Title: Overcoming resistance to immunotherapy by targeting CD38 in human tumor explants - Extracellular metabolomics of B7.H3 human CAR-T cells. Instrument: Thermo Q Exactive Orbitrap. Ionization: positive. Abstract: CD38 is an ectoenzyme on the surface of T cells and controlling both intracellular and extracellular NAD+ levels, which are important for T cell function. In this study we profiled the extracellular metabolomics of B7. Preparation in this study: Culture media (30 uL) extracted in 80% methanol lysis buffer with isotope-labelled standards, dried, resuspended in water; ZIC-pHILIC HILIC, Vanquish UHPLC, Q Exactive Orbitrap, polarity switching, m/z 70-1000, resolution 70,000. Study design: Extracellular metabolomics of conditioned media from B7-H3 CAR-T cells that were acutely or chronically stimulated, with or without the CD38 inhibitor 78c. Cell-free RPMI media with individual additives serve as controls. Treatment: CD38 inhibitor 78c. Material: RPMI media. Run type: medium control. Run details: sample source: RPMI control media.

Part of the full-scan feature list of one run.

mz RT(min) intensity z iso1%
85.076 1.58 1.7e6 - -
103.087 1.58 6.7e5 - -
126.103 1.58 3.3e5 - -
637.305 1.60 1.5e6 1 37
934.641 1.60 1.4e6 1 63
801.553 1.60 1.2e6 1 58
610.184 1.60 8.2e5 1 55
776.232 1.60 6.9e5 1 76
685.435 1.60 4.2e5 1 37
531.275 1.60 4.1e5 1 37
413.266 1.60 3.5e5 - -
638.337 1.62 3.1e6 1 35
684.203 1.62 1.5e6 1 67
621.310 1.62 1.3e6 1 38
371.101 1.62 9.7e5 1 26
702.213 1.62 9.2e5 1 67
554.176 1.62 8.9e5 1 46
758.221 1.62 8.8e5 - -
629.190 1.62 7.7e5 1 65
760.220 1.62 5.5e5 - -
463.131 1.62 4.5e5 1 37
455.335 1.62 4.1e5 - -
850.251 1.62 3.8e5 1 75
381.298 1.62 3.3e5 - -
119.085 1.64 9.4e5 - -
297.082 1.64 7.3e5 - -
388.379 1.65 5.0e5 1 36
566.303 1.67 6.5e5 1 31
154.990 1.67 3.7e5 - -
760.584 1.69 2.6e6 1 51
628.183 1.69 2.4e6 - -
808.585 1.69 2.3e6 1 58
786.601 1.69 2.1e6 1 49
742.637 1.69 2.0e6 1 44
810.600 1.69 1.9e6 1 47
703.575 1.69 1.8e6 1 44
486.346 1.69 1.7e6 1 25
834.601 1.69 1.5e6 1 51
452.285 1.69 1.5e6 1 24
713.609 1.69 1.5e6 - -
369.352 1.69 1.5e6 1 27
685.577 1.69 1.3e6 - -
758.569 1.69 1.2e6 1 46
806.570 1.69 1.1e6 1 50
788.615 1.69 1.1e6 1 37
427.303 1.69 9.8e5 1 29
784.585 1.69 9.6e5 1 48
480.316 1.69 9.5e5 1 25
719.561 1.69 9.1e5 1 37
223.064 1.69 8.9e5 - -
836.615 1.69 8.7e5 1 59
782.569 1.69 8.3e5 1 63
450.379 1.69 7.9e5 1 31
759.222 1.69 7.7e5 - -
691.529 1.69 7.6e5 1 40
812.615 1.69 7.5e5 1 37
399.251 1.69 7.0e5 - -
832.586 1.69 7.0e5 1 55
389.112 1.69 6.9e5 1 27
415.342 1.69 5.7e5 - -
357.147 1.69 5.1e5 - -
741.640 1.69 4.1e5 - -
732.553 1.69 4.1e5 1 38
729.591 1.69 3.9e5 1 67
688.608 1.69 3.7e5 - -
420.332 1.69 3.7e5 - -
792.589 1.69 3.7e5 1 42
420.311 1.69 3.7e5 - -
482.267 1.69 3.6e5 - -
341.305 1.69 3.6e5 - -
424.364 1.69 3.3e5 - -
433.352 1.69 3.2e5 - -
451.289 1.69 3.2e5 - -
785.652 1.69 3.2e5 - -
460.269 1.71 1.8e6 1 24
387.310 1.71 1.3e6 1 28
313.274 1.71 8.5e5 - -
701.559 1.71 7.8e5 1 48
584.243 1.71 5.6e5 1 42
373.295 1.71 5.2e5 - -
811.667 1.71 5.1e5 1 51
614.572 1.71 3.5e5 - -
422.348 1.73 1.6e6 1 26
355.284 1.73 1.2e6 1 20
390.321 1.73 8.7e5 1 23
770.501 1.73 7.4e5 1 51
405.321 1.73 5.6e5 - -
331.284 1.73 5.5e5 - -
487.281 1.73 4.4e5 - -
359.315 1.73 3.8e5 - -
798.533 1.73 3.7e5 1 65
362.290 1.75 1.8e6 1 22
343.154 1.75 1.7e6 1 24
295.117 1.75 5.6e5 - -
743.278 1.75 4.7e5 - -
813.684 1.75 3.8e5 1 44
395.277 1.75 3.7e5 - -
281.138 1.77 2.3e6 - -
135.080 1.77 1.4e6 - -
275.112 1.77 8.2e5 - -
